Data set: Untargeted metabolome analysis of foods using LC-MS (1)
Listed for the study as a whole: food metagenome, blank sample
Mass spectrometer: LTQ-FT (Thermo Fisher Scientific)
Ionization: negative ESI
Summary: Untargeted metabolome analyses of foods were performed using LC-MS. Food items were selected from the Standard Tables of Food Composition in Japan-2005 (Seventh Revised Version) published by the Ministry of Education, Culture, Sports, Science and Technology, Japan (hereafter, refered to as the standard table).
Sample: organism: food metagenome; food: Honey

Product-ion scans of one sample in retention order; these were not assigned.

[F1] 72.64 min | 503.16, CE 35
161.00; I=40
179.10; I=36
221.12; I=37
279.58; I=13
280.93; I=33
297.32; I=8
323.15; I=100
341.07; I=28
353.37; I=12
375.22; I=8
400.49; I=10
428.62; I=12
457.09; I=47
458.69; I=19
459.48; I=10
464.78; I=9
466.90; I=9
472.38; I=8
473.55; I=27
484.63; I=15
485.42; I=24
487.07; I=9

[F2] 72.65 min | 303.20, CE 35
259.07; I=1
285.19; I=100
287.32; I=3

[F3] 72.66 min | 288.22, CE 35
197.26; I=4
198.26; I=4
212.17; I=2
223.49; I=1
224.28; I=3
225.25; I=6
226.28; I=6
228.16; I=3
241.10; I=4
242.23; I=3
244.23; I=1
251.17; I=4
252.18; I=4
265.30; I=2
266.28; I=5
267.40; I=6
268.42; I=9
269.28; I=71
270.23; I=100
271.25; I=6
272.26; I=2
283.23; I=4

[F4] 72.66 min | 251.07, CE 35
89.06; I=4
96.98; I=3
98.86; I=3
101.08; I=6
113.01; I=6
130.87; I=6
149.10; I=7
161.03; I=6
179.07; I=19
181.22; I=10
191.13; I=7
195.13; I=5
207.13; I=19
208.13; I=7
209.22; I=8
222.34; I=7
223.25; I=21
224.05; I=6
231.13; I=3
232.05; I=3
233.17; I=24
251.17; I=100

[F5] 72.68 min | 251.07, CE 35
88.96; I=5
100.94; I=3
112.96; I=2
130.99; I=3
143.05; I=6
149.12; I=3
161.08; I=3
174.73; I=3
178.97; I=7
180.07; I=6
181.11; I=22
191.32; I=5
196.99; I=3
205.03; I=4
207.21; I=26
208.19; I=7
209.09; I=10
222.21; I=12
223.09; I=19
233.07; I=16
235.21; I=2
251.16; I=100

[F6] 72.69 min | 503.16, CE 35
160.98; I=96
178.89; I=80
221.06; I=26
222.12; I=12
282.24; I=12
323.04; I=83
341.17; I=100
363.39; I=18
367.28; I=19
412.97; I=35
423.33; I=31
430.11; I=28
431.51; I=15
440.94; I=12
443.05; I=34
456.82; I=89
457.56; I=45
459.15; I=86
475.83; I=12
484.47; I=45
485.18; I=29
486.07; I=16

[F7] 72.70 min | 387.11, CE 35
163.12; I=1
171.19; I=1
179.09; I=2
189.00; I=2
230.95; I=1
245.25; I=2
255.34; I=2
297.31; I=2
298.94; I=5
309.24; I=2
322.70; I=4
329.03; I=4
340.60; I=14
341.26; I=100
342.17; I=2
343.33; I=8
344.14; I=3
349.16; I=3
350.71; I=5
351.41; I=2
369.12; I=34
371.41; I=2

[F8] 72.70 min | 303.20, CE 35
241.22; I=1
256.94; I=1
259.11; I=3
285.29; I=100
287.29; I=2

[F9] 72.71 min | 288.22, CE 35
127.06; I=1
197.29; I=2
198.25; I=2
223.19; I=2
224.48; I=4
225.35; I=4
226.17; I=4
227.28; I=2
240.24; I=2
241.27; I=4
242.31; I=4
250.08; I=2
252.15; I=4
265.26; I=2
266.40; I=4
267.33; I=5
268.20; I=11
269.28; I=62
270.25; I=100
271.18; I=2
272.30; I=3
283.35; I=4

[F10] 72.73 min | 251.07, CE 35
88.95; I=1
101.00; I=1
113.01; I=2
130.93; I=2
149.13; I=1
161.04; I=1
169.08; I=2
177.11; I=2
179.29; I=2
181.19; I=3
190.91; I=1
195.28; I=1
206.35; I=2
207.15; I=20
208.19; I=4
209.25; I=7
221.03; I=3
222.03; I=9
223.23; I=17
224.13; I=3
233.14; I=7
251.11; I=100

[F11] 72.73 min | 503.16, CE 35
161.12; I=58
179.10; I=75
221.14; I=22
262.57; I=10
279.11; I=29
323.13; I=95
341.23; I=59
363.11; I=11
383.09; I=21
411.55; I=11
413.09; I=39
442.26; I=17
443.35; I=55
447.15; I=20
457.21; I=100
458.64; I=22
459.80; I=34
467.14; I=19
474.58; I=16
475.40; I=12
483.35; I=11
484.77; I=21

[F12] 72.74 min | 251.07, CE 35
107.11; I=1
120.85; I=1
149.05; I=4
168.93; I=1
179.15; I=2
181.10; I=4
188.10; I=1
192.26; I=1
195.10; I=3
196.26; I=1
197.27; I=3
206.14; I=2
207.20; I=9
207.96; I=6
209.13; I=11
210.19; I=3
222.08; I=6
223.02; I=14
224.21; I=4
225.02; I=1
233.31; I=3
251.12; I=100

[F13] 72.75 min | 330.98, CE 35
118.79; I=2
147.06; I=4
151.04; I=2
159.06; I=1
180.99; I=6
188.94; I=2
193.01; I=1
195.21; I=2
200.29; I=2
228.76; I=4
235.10; I=10
240.86; I=1
269.22; I=11
273.31; I=1
285.16; I=9
287.19; I=11
294.98; I=5
313.19; I=100
314.39; I=3
315.21; I=4
316.20; I=3
331.23; I=2

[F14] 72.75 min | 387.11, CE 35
180.96; I=1
216.94; I=1
223.30; I=1
241.82; I=1
242.94; I=2
251.00; I=3
268.93; I=1
283.84; I=1
325.31; I=7
341.21; I=100
342.23; I=4
343.20; I=15
351.26; I=3
353.17; I=2
358.12; I=1
359.22; I=2
369.16; I=27
370.04; I=2
371.34; I=1
386.79; I=2

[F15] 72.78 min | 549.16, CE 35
251.13; I=2
267.01; I=2
299.42; I=1
333.06; I=2
368.32; I=1
371.35; I=2
382.07; I=1
385.25; I=2
400.57; I=2
458.38; I=5
464.30; I=2
481.42; I=1
503.19; I=100
505.37; I=2
528.43; I=2
530.73; I=9
534.57; I=2

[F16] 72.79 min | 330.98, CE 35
119.01; I=2
146.86; I=8
181.03; I=4
189.06; I=3
235.00; I=6
243.12; I=2
251.28; I=3
265.10; I=3
271.26; I=2
285.07; I=10
287.20; I=5
288.20; I=2
295.09; I=3
300.28; I=6
303.16; I=8
311.04; I=5
312.18; I=9
313.30; I=100
314.48; I=4
315.28; I=6
316.21; I=3
330.97; I=2

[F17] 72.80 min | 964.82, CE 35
556.06; I=22
682.46; I=51
712.47; I=100
733.20; I=18
919.14; I=30
920.76; I=95
930.96; I=16
934.67; I=21
936.66; I=14
945.87; I=50

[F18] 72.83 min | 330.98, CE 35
119.20; I=3
146.97; I=7
159.06; I=2
188.30; I=3
199.17; I=3
225.05; I=3
229.41; I=2
234.96; I=11
247.13; I=2
259.04; I=3
265.07; I=2
268.21; I=2
269.29; I=6
274.19; I=2
277.38; I=3
285.20; I=11
286.45; I=4
287.23; I=5
312.29; I=18
313.29; I=100
314.35; I=4
316.21; I=4

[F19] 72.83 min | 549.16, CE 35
207.15; I=2
251.22; I=1
255.28; I=2
310.27; I=1
323.27; I=3
346.19; I=1
368.55; I=5
485.97; I=3
489.17; I=3
491.34; I=3
503.34; I=100
505.24; I=3
530.36; I=4
531.31; I=7

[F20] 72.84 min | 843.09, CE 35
479.23; I=13
502.33; I=8
519.27; I=16
533.27; I=8
534.10; I=36
548.71; I=6
590.33; I=51
591.15; I=100
592.26; I=74
633.30; I=18
660.04; I=9
680.34; I=7
703.11; I=34
718.40; I=14
774.14; I=8
796.56; I=5
798.61; I=9
799.64; I=17
814.71; I=6
815.86; I=10
821.61; I=30
825.11; I=18

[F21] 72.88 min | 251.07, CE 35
167.02; I=7
170.20; I=4
175.12; I=7
178.99; I=5
180.02; I=13
181.08; I=9
182.05; I=10
193.00; I=4
195.14; I=8
196.15; I=4
206.20; I=10
207.14; I=21
208.13; I=88
209.14; I=86
210.07; I=17
211.16; I=3
222.38; I=6
223.17; I=45
224.14; I=100
225.12; I=20
235.18; I=16
237.39; I=4

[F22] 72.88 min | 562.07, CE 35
251.01; I=27
292.17; I=5
310.99; I=41
347.27; I=8
422.14; I=28
448.36; I=7
467.13; I=100
474.42; I=7
494.29; I=5
515.22; I=9
516.26; I=12
516.98; I=41
519.57; I=13
530.09; I=13
543.29; I=33
544.37; I=6
545.61; I=17
558.97; I=19

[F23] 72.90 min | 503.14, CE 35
160.98; I=14
178.77; I=4
221.27; I=10
251.10; I=100
281.13; I=5
323.24; I=21
341.11; I=8
345.08; I=2
352.46; I=3
395.53; I=2
413.21; I=6
441.15; I=4
442.37; I=2
448.11; I=2
457.12; I=10
458.57; I=2
459.44; I=3
467.29; I=3
471.15; I=1
475.04; I=2
484.73; I=7
485.43; I=8

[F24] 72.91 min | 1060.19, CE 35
807.34; I=2
808.55; I=10
809.23; I=100

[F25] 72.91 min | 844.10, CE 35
591.17; I=2
593.13; I=100

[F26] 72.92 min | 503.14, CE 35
160.96; I=8
192.85; I=3
221.13; I=4
230.01; I=3
240.97; I=4
249.97; I=4
251.09; I=51
252.15; I=100
262.60; I=3
280.93; I=3
323.93; I=10
342.08; I=5
375.25; I=3
400.25; I=6
403.43; I=3
457.21; I=7
458.19; I=13
459.49; I=12
460.41; I=6
461.23; I=5
485.64; I=16
495.61; I=11

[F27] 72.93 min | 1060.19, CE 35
809.25; I=100
810.22; I=46

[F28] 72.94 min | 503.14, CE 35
161.10; I=3
179.10; I=6
212.87; I=1
221.06; I=6
251.18; I=100
259.37; I=3
263.06; I=2
279.17; I=1
323.09; I=11
341.13; I=3
347.56; I=1
419.15; I=2
441.40; I=2
442.92; I=1
443.82; I=2
457.35; I=7
458.87; I=3
467.18; I=1
474.64; I=1
475.28; I=1
484.86; I=4
485.62; I=3

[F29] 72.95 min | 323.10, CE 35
100.95; I=22
112.94; I=35
119.01; I=6
125.01; I=5
128.84; I=4
130.97; I=5
143.01; I=22
158.96; I=5
160.96; I=100
166.92; I=5
178.94; I=14
203.14; I=12
215.08; I=3
220.96; I=15
233.00; I=84
235.21; I=8
244.99; I=3
263.17; I=4
275.19; I=7
277.29; I=5
279.20; I=6
305.16; I=46

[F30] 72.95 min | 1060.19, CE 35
807.27; I=1
809.21; I=100

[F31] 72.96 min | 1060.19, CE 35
809.24; I=100
810.22; I=45

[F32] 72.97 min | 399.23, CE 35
293.28; I=1
311.42; I=11
327.36; I=11
337.29; I=100
353.04; I=2
355.29; I=49
381.41; I=1

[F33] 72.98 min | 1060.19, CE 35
807.37; I=1
809.21; I=100

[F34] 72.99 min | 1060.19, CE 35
809.25; I=100
810.22; I=48

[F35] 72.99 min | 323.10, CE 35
100.96; I=24
112.94; I=32
118.92; I=5
125.01; I=8
130.87; I=4
143.06; I=22
158.97; I=4
160.94; I=100
166.93; I=4
179.03; I=10
184.93; I=4
196.99; I=4
203.09; I=21
221.06; I=23
233.02; I=90
235.08; I=14
245.11; I=5
250.86; I=4
277.09; I=4
279.18; I=6
293.17; I=4
305.09; I=58

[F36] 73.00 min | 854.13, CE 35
558.14; I=39
559.25; I=29
602.42; I=5
603.07; I=66
809.19; I=100
810.21; I=2

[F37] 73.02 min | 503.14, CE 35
161.13; I=6
178.99; I=9
221.12; I=10
222.33; I=2
251.11; I=100
252.16; I=73
259.11; I=3
281.04; I=13
323.24; I=28
324.30; I=3
341.11; I=11
351.32; I=3
368.82; I=4
388.67; I=2
413.65; I=6
416.31; I=2
436.60; I=9
441.60; I=6
455.24; I=3
458.07; I=6
461.37; I=4
485.74; I=2

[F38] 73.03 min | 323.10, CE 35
100.91; I=22
112.99; I=26
118.98; I=7
125.01; I=6
129.02; I=3
130.89; I=5
142.95; I=21
158.99; I=2
160.99; I=100
178.97; I=16
203.09; I=11
215.02; I=2
221.10; I=14
233.12; I=87
235.25; I=4
245.15; I=3
263.14; I=2
275.04; I=10
277.10; I=6
279.09; I=7
293.19; I=7
305.18; I=45

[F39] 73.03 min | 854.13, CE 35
558.12; I=35
559.28; I=31
603.06; I=75
809.22; I=100
810.07; I=3

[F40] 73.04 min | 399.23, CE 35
293.28; I=1
311.32; I=11
327.35; I=8
337.31; I=100
355.27; I=47
381.28; I=1

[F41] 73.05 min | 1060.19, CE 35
809.43; I=42
810.28; I=100
811.24; I=29

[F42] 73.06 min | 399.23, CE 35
293.39; I=2
311.36; I=12
327.36; I=7
337.35; I=100
355.37; I=46

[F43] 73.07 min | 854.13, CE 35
557.60; I=5
558.26; I=40
559.26; I=27
602.18; I=4
603.14; I=72
809.20; I=100
810.09; I=3

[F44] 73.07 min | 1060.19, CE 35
809.41; I=47
810.28; I=100
811.30; I=32

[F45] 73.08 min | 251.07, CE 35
116.94; I=3
145.92; I=2
148.99; I=4
150.05; I=6
169.10; I=4
175.19; I=3
178.13; I=2
179.02; I=6
180.13; I=8
181.01; I=8
181.94; I=8
194.17; I=7
194.98; I=5
196.08; I=6
207.07; I=25
208.10; I=98
209.08; I=84
210.14; I=23
222.15; I=6
223.06; I=68
224.09; I=100
225.08; I=15

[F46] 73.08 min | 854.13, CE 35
558.20; I=56
559.19; I=46
560.21; I=15
603.07; I=96
604.11; I=26
809.21; I=100
810.21; I=64
811.22; I=2

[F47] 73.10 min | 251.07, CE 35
118.22; I=4
130.09; I=3
150.80; I=4
157.06; I=4
160.04; I=3
170.07; I=3
180.15; I=23
181.05; I=13
182.14; I=5
195.14; I=4
206.42; I=14
207.57; I=36
208.20; I=59
209.05; I=100
210.16; I=19
211.34; I=3
222.12; I=6
223.16; I=69
224.15; I=53
225.26; I=28
235.33; I=9
237.29; I=2

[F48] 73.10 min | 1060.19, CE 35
809.26; I=31
810.27; I=100
811.28; I=24

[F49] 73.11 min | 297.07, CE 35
148.86; I=19
179.01; I=25
183.02; I=63
184.11; I=31
195.32; I=12
196.72; I=31
198.14; I=12
210.85; I=10
212.11; I=14
222.97; I=12
229.11; I=17
237.12; I=14
237.75; I=12
240.97; I=17
249.26; I=12
251.12; I=72
253.30; I=100
267.20; I=8
268.25; I=33
278.23; I=11
279.21; I=81
281.34; I=19

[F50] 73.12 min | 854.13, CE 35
558.17; I=42
559.18; I=45
560.26; I=10
603.09; I=79
604.20; I=25
809.22; I=100
810.18; I=48
811.11; I=3

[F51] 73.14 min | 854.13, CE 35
558.22; I=45
559.23; I=47
560.29; I=13
603.12; I=98
604.12; I=23
809.24; I=100
810.23; I=60
811.23; I=1

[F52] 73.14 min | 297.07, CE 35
164.98; I=3
178.91; I=20
183.06; I=100
183.92; I=11
196.96; I=5
207.08; I=9
220.87; I=5
225.08; I=6
229.25; I=7
231.01; I=5
235.44; I=5
238.15; I=3
241.11; I=3
251.15; I=41
253.19; I=71
268.19; I=4
269.10; I=7
270.23; I=4
278.35; I=11
279.30; I=49
281.07; I=11
297.29; I=11

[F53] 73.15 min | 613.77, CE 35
223.41; I=18
250.78; I=6
293.26; I=7
312.17; I=5
331.08; I=16
433.59; I=6
452.29; I=11
488.16; I=17
517.72; I=9
521.38; I=5
524.14; I=12
528.75; I=7
546.35; I=32
567.35; I=100
568.43; I=30
569.13; I=60
570.13; I=87
579.57; I=5
581.38; I=13
583.32; I=11
593.21; I=6
595.65; I=21

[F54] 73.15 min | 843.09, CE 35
251.25; I=7
357.43; I=2
535.29; I=4
541.28; I=4
572.37; I=3
591.26; I=100
592.11; I=42
592.93; I=17
644.45; I=2
645.25; I=4
651.51; I=2
681.30; I=7
729.51; I=10
747.17; I=2
757.23; I=2
779.49; I=4
796.45; I=14
797.47; I=4
798.23; I=4
824.95; I=19
826.16; I=2
828.12; I=6

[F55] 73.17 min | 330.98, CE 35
125.12; I=2
180.85; I=10
182.20; I=3
202.23; I=2
217.00; I=5
220.01; I=3
223.27; I=2
229.09; I=4
235.00; I=10
247.22; I=2
267.42; I=3
269.06; I=8
281.42; I=3
285.21; I=7
287.25; I=7
294.96; I=3
311.08; I=4
312.80; I=29
313.43; I=100
315.20; I=4
316.26; I=9
331.12; I=7

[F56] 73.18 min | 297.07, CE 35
144.92; I=6
169.90; I=8
183.20; I=97
184.23; I=13
196.90; I=20
197.88; I=6
207.22; I=7
209.11; I=9
225.17; I=7
226.30; I=12
237.05; I=9
239.23; I=8
240.21; I=11
249.22; I=5
250.79; I=37
253.32; I=89
268.17; I=5
268.96; I=5
278.18; I=20
279.14; I=100
281.49; I=5
282.55; I=9

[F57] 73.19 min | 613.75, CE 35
183.31; I=5
198.59; I=4
251.22; I=20
327.27; I=4
361.31; I=13
396.76; I=5
411.58; I=3
452.31; I=6
465.65; I=3
478.39; I=3
501.44; I=35
530.32; I=5
541.74; I=15
544.87; I=6
546.52; I=9
553.35; I=6
567.32; I=26
568.57; I=7
569.18; I=43
570.18; I=100
583.17; I=16
595.60; I=13

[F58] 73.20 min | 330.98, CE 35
101.02; I=2
180.93; I=21
201.03; I=2
202.08; I=2
234.97; I=11
243.25; I=2
251.26; I=2
269.23; I=7
271.08; I=2
272.10; I=3
285.21; I=7
287.19; I=9
289.08; I=2
301.11; I=2
302.53; I=2
303.26; I=2
311.44; I=4
312.31; I=15
313.25; I=100
314.12; I=3
315.50; I=2
330.97; I=9

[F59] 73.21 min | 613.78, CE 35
303.00; I=8
311.20; I=23
313.43; I=7
318.34; I=17
361.36; I=22
433.57; I=8
455.02; I=12
478.44; I=19
483.30; I=19
496.03; I=19
529.33; I=9
542.14; I=12
546.17; I=9
554.19; I=11
566.95; I=24
567.56; I=23
568.97; I=100
570.13; I=59
582.94; I=12
593.15; I=9
595.44; I=40
596.29; I=19

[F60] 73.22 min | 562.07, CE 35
232.02; I=24
243.11; I=6
252.25; I=7
260.11; I=8
293.09; I=35
304.40; I=11
309.94; I=12
310.99; I=47
327.23; I=8
415.17; I=8
441.89; I=8
456.35; I=14
467.11; I=100
476.32; I=7
502.32; I=9
507.38; I=6
515.69; I=8
518.15; I=18
535.21; I=12
543.19; I=30
544.07; I=22
545.18; I=21

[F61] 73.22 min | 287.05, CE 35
122.98; I=2
124.97; I=7
142.97; I=3
151.14; I=2
160.88; I=4
167.13; I=2
179.04; I=6
194.88; I=2
197.10; I=3
207.24; I=1
225.25; I=2
226.50; I=2
227.16; I=3
242.18; I=4
243.12; I=3
244.18; I=1
251.18; I=100
267.16; I=2
268.40; I=8
269.28; I=34
270.60; I=2
271.28; I=3

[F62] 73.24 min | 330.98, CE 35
169.08; I=2
170.31; I=2
181.06; I=15
186.88; I=2
227.27; I=3
234.90; I=4
243.14; I=2
244.12; I=2
257.40; I=2
266.33; I=2
269.11; I=7
269.71; I=4
271.21; I=4
285.27; I=6
287.28; I=11
303.34; I=2
312.37; I=9
313.29; I=100
314.57; I=2
315.31; I=5
316.23; I=4
331.13; I=2

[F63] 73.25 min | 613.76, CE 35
178.81; I=22
235.31; I=25
348.99; I=20
360.95; I=27
372.19; I=35
388.22; I=25
391.26; I=33
428.30; I=28
444.00; I=16
447.55; I=39
493.98; I=25
495.05; I=35
545.63; I=22
558.46; I=33
567.09; I=76
569.43; I=36
570.30; I=100
571.26; I=16
577.58; I=31
595.40; I=22
597.90; I=32
613.36; I=54
